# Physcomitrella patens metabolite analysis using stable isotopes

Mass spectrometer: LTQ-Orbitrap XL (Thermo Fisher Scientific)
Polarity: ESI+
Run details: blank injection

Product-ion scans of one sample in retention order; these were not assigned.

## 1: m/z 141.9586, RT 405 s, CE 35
113.9501	10
98.0292	100

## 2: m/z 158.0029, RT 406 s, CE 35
117.0068	100
114.0087	3
107.0449	33

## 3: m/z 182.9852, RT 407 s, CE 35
165.1279	3
142.0043	100
139.0701	4

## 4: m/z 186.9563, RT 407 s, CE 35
169.1181	2
163.9735	10
145.9728	100
142.9400	24
129.0378	9
125.0156	24
115.0447	30
97.0480	17

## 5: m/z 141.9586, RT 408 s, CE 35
114.0559	9
98.0251	100

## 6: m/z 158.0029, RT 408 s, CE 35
117.0340	100
114.1516	2
107.0181	28

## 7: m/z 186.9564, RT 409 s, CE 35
163.9206	11
145.9682	100
142.9238	26
129.0075	9
125.0308	22
114.9754	30
97.1029	16

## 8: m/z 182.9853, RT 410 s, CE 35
141.9953	100
139.0535	3

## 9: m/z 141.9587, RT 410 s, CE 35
114.0212	10
98.0594	100

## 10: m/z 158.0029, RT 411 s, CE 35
117.0168	100
114.1267	2
107.0487	33

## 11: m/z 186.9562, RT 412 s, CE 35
163.9714	10
145.9512	100
142.9428	25
129.1174	9
125.0016	26
115.0021	29
97.0368	17

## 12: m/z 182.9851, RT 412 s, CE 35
141.9922	100
139.0711	3

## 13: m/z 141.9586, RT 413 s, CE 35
114.0121	10
98.0372	100

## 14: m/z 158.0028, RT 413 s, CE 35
117.0309	100
114.0667	3
107.0201	30

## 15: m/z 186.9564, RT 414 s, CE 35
163.9070	11
145.9442	100
142.9293	24
129.0741	9
125.0773	22
115.0067	29
97.0717	16

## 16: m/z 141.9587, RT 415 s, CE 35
114.0285	10
98.0212	100

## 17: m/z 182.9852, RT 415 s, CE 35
165.1415	2
141.9902	100
139.1425	3

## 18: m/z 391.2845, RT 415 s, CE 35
373.1245	3
278.9595	26
278.2587	4
167.0684	19
149.1358	100

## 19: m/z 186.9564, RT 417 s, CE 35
163.9783	10
145.9840	100
143.0294	21
142.1443	2
129.0429	8
125.0381	25
115.0058	31
97.0640	16

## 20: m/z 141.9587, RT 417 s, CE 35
113.9902	11
98.0461	100

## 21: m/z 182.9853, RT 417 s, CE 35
141.9966	100
139.0414	3

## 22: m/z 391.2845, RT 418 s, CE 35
372.9745	3
349.8883	3
344.9594	2
279.0490	27
166.9714	22
149.0615	100

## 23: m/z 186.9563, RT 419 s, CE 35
163.9769	10
145.9993	100
142.9754	23
129.0914	9
125.0018	24
115.0257	30
97.0531	17

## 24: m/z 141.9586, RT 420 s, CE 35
114.0603	10
98.0867	100

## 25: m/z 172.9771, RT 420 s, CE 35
142.9598	93
132.0974	6
128.9934	10
127.0420	100
115.1081	2
114.0519	3

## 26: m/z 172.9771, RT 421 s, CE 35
142.9676	93
132.1139	5
129.0094	9
127.0160	100
114.0672	3

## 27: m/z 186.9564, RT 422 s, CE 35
163.9127	9
145.9859	100
142.9566	24
129.0374	8
124.9918	23
115.0297	27
97.1160	16

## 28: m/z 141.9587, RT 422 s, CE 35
113.9981	10
98.0648	100

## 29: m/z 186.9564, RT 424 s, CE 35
163.9926	9
145.9516	100
142.9317	25
129.0167	9
125.0605	22
115.0075	29
97.0752	16

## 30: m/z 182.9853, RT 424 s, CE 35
142.0119	100
139.0360	4

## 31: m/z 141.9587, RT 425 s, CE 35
114.0113	10
98.0359	100

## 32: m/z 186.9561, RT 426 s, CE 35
169.1172	3
163.8772	11
156.9559	2
145.9537	100
143.0049	22
129.0142	9
125.0879	24
115.1070	30
97.0422	18

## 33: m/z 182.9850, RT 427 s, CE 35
141.9633	100
139.0336	4

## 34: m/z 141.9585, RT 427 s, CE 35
114.0299	10
98.0520	100

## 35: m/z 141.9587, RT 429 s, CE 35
114.0145	10
98.0471	100

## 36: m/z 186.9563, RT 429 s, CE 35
169.0264	5
163.9698	9
157.0544	3
145.9498	100
142.9316	29
135.9666	3
129.0095	8
125.0029	22
114.9926	27
97.0378	17
88.1057	4

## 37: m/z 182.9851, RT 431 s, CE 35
166.9947	2
142.0144	100
139.0609	4

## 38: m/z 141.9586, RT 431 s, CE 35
113.9699	10
98.0202	100

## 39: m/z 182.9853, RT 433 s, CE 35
142.0169	100
139.1300	3

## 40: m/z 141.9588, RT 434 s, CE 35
113.9790	10
98.0453	100
